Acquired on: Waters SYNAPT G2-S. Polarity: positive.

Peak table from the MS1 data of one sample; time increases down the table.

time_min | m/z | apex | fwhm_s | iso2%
1.20 | 369.136 | 5.2e2 | 7 | -
1.20 | 155.117 | 5.1e2 | 7 | -
1.20 | 168.102 | 3.8e2 | 9 | -
1.21 | 152.057 | 4.3e3 | 4 | -
1.21 | 152.034 | 3.0e3 | 9 | -
1.21 | 147.047 | 2.4e3 | 4 | -
1.21 | 219.079 | 1.8e3 | 4 | -
1.21 | 137.060 | 1.6e3 | 4 | -
1.21 | 171.077 | 1.6e3 | 5 | -
1.21 | 158.118 | 1.5e3 | 9 | -
1.21 | 179.070 | 1.0e3 | 3 | -
1.21 | 449.228 | 8.8e2 | 6 | -
1.21 | 114.055 | 8.6e2 | 6 | -
1.21 | 135.092 | 7.5e2 | 3 | -
1.21 | 233.092 | 5.8e2 | 8 | -
1.21 | 288.101 | 5.2e2 | 10 | -
1.23 | 230.113 | 4.2e3 | 3 | -
1.23 | 289.048 | 4.0e3 | 4 | -
1.23 | 243.044 | 3.9e3 | 4 | -
1.23 | 237.123 | 3.9e3 | 6 | -
1.23 | 343.160 | 3.4e3 | 4 | -
1.23 | 307.059 | 3.2e3 | 5 | -
1.23 | 156.113 | 2.3e3 | 4 | -
1.23 | 218.102 | 2.1e3 | 5 | -
1.23 | 240.085 | 2.0e3 | 6 | -
1.23 | 214.017 | 1.4e3 | 4 | -
1.23 | 299.134 | 9.8e2 | 5 | -
1.23 | 169.061 | 9.3e2 | 7 | -
1.23 | 304.103 | 9.1e2 | 3 | -
1.23 | 305.064 | 3.0e2 | 9 | -
1.25 | 215.102 | 7.3e3 | 4 | -
1.25 | 221.092 | 6.9e3 | 3 | -
1.25 | 128.071 | 6.8e3 | 4 | -
1.25 | 127.087 | 5.0e3 | 4 | -
1.25 | 173.092 | 5.0e3 | 5 | -
1.25 | 283.129 | 4.6e3 | 3 | -
1.25 | 254.112 | 3.9e3 | 5 | -
1.25 | 301.139 | 3.7e3 | 4 | -
1.25 | 232.129 | 3.2e3 | 3 | -
1.25 | 212.103 | 3.1e3 | 5 | -
1.25 | 137.045 | 2.3e3 | 7 | -
1.25 | 151.087 | 2.2e3 | 4 | -
1.25 | 303.070 | 1.9e3 | 4 | -
1.25 | 262.017 | 1.3e3 | 5 | -
1.25 | 110.060 | 1.0e3 | 13 | -
1.25 | 469.105 | 9.7e2 | 5 | -
1.25 | 339.118 | 6.9e2 | 5 | -
1.25 | 310.095 | 5.6e2 | 6 | -
1.27 | 260.149 | 4.9e3 | 3 | -
1.27 | 122.025 | 4.6e3 | 4 | -
1.27 | 149.071 | 4.3e3 | 5 | -
1.27 | 333.112 | 4.2e3 | 5 | -
1.27 | 291.084 | 3.7e3 | 4 | -
1.27 | 261.146 | 1.8e3 | 7 | -
1.27 | 166.097 | 1.7e3 | 3 | -
1.27 | 600.262 | 1.6e3 | 7 | -
1.27 | 261.054 | 9.7e2 | 14 | -
1.28 | 168.066 | 3.7e3 | 4 | -
1.28 | 288.202 | 1.7e3 | 10 | -
1.28 | 414.198 | 1.6e3 | 5 | -
1.28 | 478.227 | 1.6e3 | 7 | -
1.28 | 181.134 | 1.6e3 | 3 | -
1.28 | 242.151 | 1.2e3 | 6 | -
1.28 | 116.017 | 9.9e2 | 6 | -
1.28 | 137.071 | 5.8e2 | 3 | -
1.28 | 148.061 | 4.3e2 | 10 | -
1.28 | 420.185 | 3.9e2 | 5 | -
1.30 | 226.068 | 7.7e3 | 4 | -
1.30 | 162.022 | 4.1e3 | 4 | -
1.30 | 578.267 | 3.4e3 | 3 | -
1.30 | 339.067 | 1.0e3 | 4 | -
1.30 | 255.099 | 9.5e2 | 9 | -
1.30 | 384.186 | 7.9e2 | 6 | -
1.30 | 287.124 | 7.8e2 | 15 | -
1.30 | 618.259 | 6.8e2 | 4 | -
1.30 | 232.117 | 4.6e2 | 6 | -
1.32 | 326.072 | 5.4e3 | 4 | -
1.32 | 195.077 | 3.9e3 | 3 | -
1.32 | 307.062 | 2.6e3 | 4 | -
1.32 | 228.086 | 1.9e3 | 5 | -
1.32 | 188.091 | 1.7e3 | 5 | -
1.32 | 134.060 | 1.5e3 | 7 | -
1.32 | 289.088 | 1.3e3 | 9 | -
1.32 | 311.133 | 9.0e2 | 5 | -
1.32 | 123.056 | 7.0e2 | 11 | -
1.32 | 315.167 | 6.1e2 | 10 | -
1.32 | 262.127 | 4.4e2 | 4 | -
1.32 | 200.128 | 4.3e2 | 6 | -
1.33 | 198.076 | 6.3e3 | 5 | -
1.33 | 161.071 | 5.7e3 | 6 | -
1.33 | 265.085 | 5.3e3 | 5 | -
1.33 | 160.076 | 4.5e3 | 5 | -
1.33 | 162.055 | 4.3e3 | 5 | -
1.33 | 187.107 | 4.1e3 | 7 | -
1.33 | 118.086 | 3.8e3 | 5 | -
1.33 | 322.107 | 3.7e3 | 3 | -
1.33 | 293.113 | 3.2e3 | 4 | -
1.33 | 393.137 | 2.1e3 | 5 | -
1.33 | 160.097 | 2.1e3 | 5 | -
1.33 | 399.125 | 2.1e3 | 7 | -
